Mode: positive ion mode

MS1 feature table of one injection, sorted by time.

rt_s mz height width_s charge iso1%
225 477.984 4.9e1 3 - -
225 397.023 5.8e1 3 - -
227 516.179 6.1e1 3 - -
228 521.196 6.8e1 2 - -
228 293.111 6.1e1 4 - -
228 312.102 4.5e1 3 - -
229 487.045 1.4e2 6 - -
229 236.130 7.8e1 3 - -
229 418.161 7.2e1 4 - -
229 373.116 7.3e1 5 - -
229 442.048 5.9e1 3 1 41
229 573.129 5.6e1 3 - -
229 813.282 5.5e1 3 - -
230 611.182 1.4e2 2 - -
230 649.208 1.4e2 2 - -
230 1186.813 1.3e2 3 2 83
230 792.237 1.3e2 3 - -
230 414.076 1.2e2 3 - -
230 774.240 1.2e2 3 - -
230 145.047 1.1e2 3 - -
230 1212.277 9.7e1 2 1 55
230 1380.378 9.1e1 2 - -
230 1572.439 6.5e1 2 - -
230 163.058 6.3e1 3 - -
230 1021.272 5.2e1 3 - -
230 799.192 5.2e1 4 2 87
230 606.635 4.9e1 3 - -
230 995.257 4.8e1 2 - -
230 1058.231 4.7e1 3 - -
230 233.081 4.6e1 4 - -
230 482.049 4.5e1 4 - -
230 1185.816 4.0e1 2 - -
230 606.132 3.8e1 3 - -
230 378.020 1.1e2 4 - -
230 602.084 1.0e2 4 - -
230 739.200 6.7e1 4 1 39
230 482.040 4.7e1 4 - -
231 174.967 5.7e1 5 - -
232 921.115 1.2e2 2 - -
232 383.117 7.3e1 4 - -
